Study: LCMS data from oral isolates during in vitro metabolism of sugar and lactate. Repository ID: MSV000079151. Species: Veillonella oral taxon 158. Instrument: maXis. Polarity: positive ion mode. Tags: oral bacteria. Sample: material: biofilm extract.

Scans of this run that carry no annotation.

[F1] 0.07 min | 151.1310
high (> 25 %):
134.0975, 135.1036, 151.1312
mid (5–25 %):
109.9755, 110.9801, 118.0601, 121.0894, 136.1074, 137.1102, 145.0080

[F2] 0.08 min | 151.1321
high (> 25 %):
134.0959, 135.1043
mid (5–25 %):
120.0815, 136.1073, 151.1295

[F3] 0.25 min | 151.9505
high (> 25 %):
134.0956, 135.1037, 136.1088, 150.1276
mid (5–25 %):
93.0697, 120.0806
low (≤ 5 %):
91.0514, 105.9627, 107.9594

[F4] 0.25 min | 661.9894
high (> 25 %):
659.9838
mid (5–25 %):
342.9706, 374.8792, 603.0209, 641.0209, 641.5008, 661.9814
low (≤ 5 %):
252.8743, 437.3293, 651.5251

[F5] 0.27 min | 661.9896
high (> 25 %):
659.9852
mid (5–25 %):
174.9393, 661.9849
low (≤ 5 %):
196.9383, 241.0006, 241.9067, 354.8849, 456.9218, 592.7824, 660.1692

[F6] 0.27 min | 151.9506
high (> 25 %):
134.0965, 135.1045, 150.1266
mid (5–25 %):
136.1065
low (≤ 5 %):
109.0278, 120.0777

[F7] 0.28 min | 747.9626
high (> 25 %):
128.0684
mid (5–25 %):
127.0718, 129.0699, 218.0479, 321.0563, 335.9782, 471.9325, 628.4224, 643.9965, 669.0863

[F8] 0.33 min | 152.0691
high (> 25 %):
134.0957, 135.1042, 150.1271
mid (5–25 %):
110.9773, 120.0808, 136.1058, 146.9965

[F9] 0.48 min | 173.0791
high (> 25 %):
132.0049, 173.0769
mid (5–25 %):
99.0097, 118.9894, 128.0723, 131.0694, 132.9650, 153.0882, 154.9430, 162.1242

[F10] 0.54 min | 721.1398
high (> 25 %):
622.0285
mid (5–25 %):
100.1133, 267.0784, 411.9947, 425.0144, 539.9992, 590.4775, 602.0530, 623.0318, 644.0144

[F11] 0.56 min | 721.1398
high (> 25 %):
622.0287
mid (5–25 %):
100.1106, 101.1180, 131.9595, 334.9973, 558.0047, 567.4407, 623.0309, 624.0356, 644.0111

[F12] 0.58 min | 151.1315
high (> 25 %):
134.0952, 135.1038, 151.1299
mid (5–25 %):
95.0756, 106.0620, 107.0824, 120.0787, 128.9883, 136.1072, 149.1348

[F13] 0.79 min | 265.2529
high (> 25 %):
100.9901, 118.9192, 128.9865, 136.9257, 146.9956, 155.0850, 173.0135, 219.0136
mid (5–25 %):
191.0186, 201.0085

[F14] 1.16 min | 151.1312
high (> 25 %):
134.0973, 135.1035
mid (5–25 %):
94.0640, 110.9752, 120.0792, 122.1009, 128.0183, 132.0036, 136.1086, 151.1319

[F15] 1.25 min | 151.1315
high (> 25 %):
135.1030, 151.1313
mid (5–25 %):
110.0088, 118.9179, 120.0793, 124.0150, 128.9889, 134.0597, 134.0969, 136.1083

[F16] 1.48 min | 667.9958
high (> 25 %):
622.0266
mid (5–25 %):
393.9743, 403.4274, 413.9773, 477.9837, 532.1572, 540.0020, 558.0056, 602.0302, 623.0277

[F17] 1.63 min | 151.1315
high (> 25 %):
134.0947, 135.1035, 151.1314
mid (5–25 %):
96.0128, 107.0893, 108.0801, 120.0841, 132.0036, 132.0761, 136.1091

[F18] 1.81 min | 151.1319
high (> 25 %):
134.0958, 135.1037, 136.1077, 151.1296
mid (5–25 %):
93.0582, 120.0795, 122.0569, 123.0152, 126.0377, 130.9646

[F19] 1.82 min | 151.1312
high (> 25 %):
134.0960, 135.1034
mid (5–25 %):
105.0560, 108.0801, 110.0088, 120.0814, 132.0033, 136.1044, 139.0666, 151.1319

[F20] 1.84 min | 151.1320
high (> 25 %):
120.0804, 134.0960, 135.1037, 136.1081, 151.1302
mid (5–25 %):
105.9985, 106.0640, 119.0762, 132.0006, 134.9425

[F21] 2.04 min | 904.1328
high (> 25 %):
283.1022, 644.0065
mid (5–25 %):
251.0702, 284.1086, 417.0555, 558.6853, 562.6201, 582.4434, 645.0083, 646.0413

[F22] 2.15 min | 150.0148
high (> 25 %):
134.0948, 135.1029
mid (5–25 %):
91.0551, 93.0677, 107.0851, 114.9687, 120.0790, 132.0042, 136.1068, 150.0134

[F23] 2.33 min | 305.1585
high (> 25 %):
305.1551
mid (5–25 %):
109.0984, 129.0653, 161.1299, 171.1094, 175.0419, 200.9522, 272.2092, 280.0001, 303.2308

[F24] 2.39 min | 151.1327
high (> 25 %):
134.0952, 135.1039, 136.1058
mid (5–25 %):
104.0528, 120.0806, 122.0129, 133.0270, 135.0222, 143.0326, 151.1322

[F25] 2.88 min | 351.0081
high (> 25 %):
349.1821
mid (5–25 %):
149.0206, 156.9885, 175.1156, 175.9594, 228.9241, 247.9362, 258.9389, 326.2799, 349.0675

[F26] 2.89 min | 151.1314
high (> 25 %):
134.0956, 135.1040
mid (5–25 %):
120.0781, 122.0965, 132.0038, 136.1059, 136.9275, 140.0541, 148.1120, 151.1328

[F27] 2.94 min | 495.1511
high (> 25 %):
495.1458
mid (5–25 %):
200.9099, 221.9500, 265.0010, 329.1260, 374.9638, 375.1925, 376.1977, 391.1981, 415.1867

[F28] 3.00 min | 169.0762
high (> 25 %):
169.0733
mid (5–25 %):
109.0652, 110.9726, 111.9775, 115.0243, 115.0525, 116.0639, 157.0160, 158.0577, 161.0415

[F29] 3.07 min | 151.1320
high (> 25 %):
134.0962, 135.1037
mid (5–25 %):
89.9401, 91.0552, 92.0530, 94.0611, 135.1495, 136.1140, 149.1256, 151.1314

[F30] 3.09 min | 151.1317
high (> 25 %):
134.0945, 135.1036, 151.1284
mid (5–25 %):
94.0631, 107.0735, 128.0184, 132.0053, 136.1079, 146.9990, 148.1062
